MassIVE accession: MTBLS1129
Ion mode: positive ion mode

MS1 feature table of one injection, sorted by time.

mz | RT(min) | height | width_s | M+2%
940.405 | 3.36 | 5.8e3 | 6 | -
846.069 | 3.36 | 2.3e4 | 4 | -
939.958 | 3.36 | 1.7e4 | 5 | -
846.269 | 3.36 | 1.5e4 | 5 | -
940.070 | 3.36 | 1.4e4 | 5 | -
939.850 | 3.36 | 1.4e4 | 5 | -
846.570 | 3.36 | 5.4e3 | 4 | -
849.967 | 3.36 | 5.1e3 | 2 | -
940.178 | 3.37 | 1.3e4 | 5 | -
940.295 | 3.37 | 8.4e3 | 5 | -
998.693 | 3.38 | 4.6e3 | 2 | -
830.965 | 3.39 | 8.4e3 | 2 | -
926.839 | 3.39 | 6.9e3 | 3 | -
758.417 | 3.39 | 5.1e3 | 3 | -
925.059 | 3.39 | 4.6e3 | 4 | -
922.842 | 3.39 | 3.1e4 | 3 | -
755.330 | 3.39 | 2.4e4 | 3 | -
692.218 | 3.39 | 2.2e4 | 3 | -
922.954 | 3.39 | 1.7e4 | 3 | -
830.861 | 3.39 | 1.6e4 | 3 | -
692.385 | 3.39 | 1.3e4 | 3 | -
834.152 | 3.39 | 9.0e3 | 2 | -
834.355 | 3.39 | 8.3e3 | 3 | -
926.719 | 3.39 | 7.8e3 | 3 | -
924.953 | 3.39 | 5.6e3 | 3 | -
758.595 | 3.39 | 5.5e3 | 4 | -
922.395 | 3.40 | 3.8e4 | 4 | -
830.660 | 3.40 | 3.6e4 | 4 | -
834.256 | 3.40 | 7.9e3 | 4 | -
926.830 | 3.40 | 7.5e3 | 4 | -
926.610 | 3.40 | 7.2e3 | 4 | -
832.655 | 3.40 | 4.7e3 | 3 | -
755.420 | 3.41 | 1.3e4 | 4 | -
831.060 | 3.41 | 4.5e3 | 3 | -
388.193 | 3.42 | 1.6e4 | 2 | -
203.063 | 3.43 | 1.7e4 | 2 | -
236.999 | 3.43 | 5.4e3 | 8 | -
202.014 | 3.43 | 4.5e3 | 44 | -
185.117 | 3.45 | 5.1e3 | 2 | -
237.002 | 3.46 | 5.1e3 | 3 | -
61.008 | 3.47 | 4.9e3 | 102 | -
311.175 | 3.47 | 1.7e4 | 2 | -
678.565 | 3.47 | 4.9e3 | 3 | -
775.426 | 3.48 | 1.4e4 | 5 | -
834.998 | 3.48 | 1.2e4 | 4 | -
835.148 | 3.48 | 9.4e3 | 3 | -
904.671 | 3.48 | 6.3e3 | 3 | -
304.248 | 3.48 | 9.0e3 | 2 | -
904.500 | 3.48 | 6.9e3 | 4 | -
229.139 | 3.48 | 6.0e3 | 3 | -
231.904 | 3.48 | 5.9e3 | 2 | -
331.208 | 3.50 | 9.6e3 | 4 | -
98.984 | 3.51 | 5.0e3 | 3 | -
188.919 | 3.52 | 1.2e4 | 2 | -
318.876 | 3.52 | 1.0e4 | 1 | -
231.907 | 3.52 | 9.2e3 | 24 | -
280.098 | 3.52 | 8.9e3 | 2 | -
273.955 | 3.52 | 7.3e3 | 27 | -
193.131 | 3.54 | 2.0e4 | 2 | -
156.041 | 3.54 | 9.8e3 | 255 | -
712.049 | 3.55 | 2.4e4 | 2 | -
678.566 | 3.55 | 8.4e3 | 3 | -
272.933 | 3.55 | 8.3e3 | 4 | -
678.772 | 3.56 | 8.7e3 | 2 | -
847.960 | 3.56 | 6.7e3 | 2 | -
848.214 | 3.56 | 6.0e3 | 3 | -
286.203 | 3.56 | 7.8e3 | 2 | -
678.971 | 3.56 | 5.5e3 | 2 | -
678.370 | 3.56 | 4.8e3 | 3 | -
703.578 | 3.59 | 4.5e3 | 11 | -
236.168 | 3.60 | 5.5e3 | 5 | -
199.187 | 3.60 | 4.7e3 | 180 | -
809.395 | 3.61 | 5.2e3 | 2 | -
607.553 | 3.61 | 1.1e4 | 2 | -
607.302 | 3.61 | 8.1e3 | 2 | -
272.936 | 3.62 | 8.0e3 | 3 | -
295.049 | 3.62 | 5.2e3 | 2 | -
149.061 | 3.62 | 1.6e4 | 2 | -
199.131 | 3.62 | 6.8e3 | 1 | -
217.104 | 3.62 | 5.7e3 | 3 | -
861.426 | 3.63 | 1.6e4 | 2 | -
656.066 | 3.63 | 1.1e4 | 3 | -
525.051 | 3.63 | 8.7e3 | 2 | -
874.411 | 3.63 | 4.6e3 | 2 | -
402.160 | 3.63 | 4.5e3 | 2 | -
655.808 | 3.63 | 7.5e3 | 2 | -
525.250 | 3.63 | 6.8e3 | 2 | -
524.854 | 3.63 | 6.8e3 | 3 | -
312.153 | 3.63 | 5.2e3 | 2 | -
257.979 | 3.63 | 4.7e3 | 15 | -
272.933 | 3.65 | 8.3e3 | 9 | -
884.482 | 3.68 | 1.3e4 | 2 | -
177.950 | 3.68 | 5.0e3 | 4 | -
884.281 | 3.68 | 4.9e3 | 3 | -
737.403 | 3.68 | 1.7e4 | 2 | -
884.675 | 3.68 | 1.7e4 | 3 | -
737.236 | 3.68 | 1.6e4 | 2 | -
884.882 | 3.68 | 1.4e4 | 2 | -
885.077 | 3.68 | 9.2e3 | 3 | -
737.067 | 3.68 | 5.4e3 | 3 | -
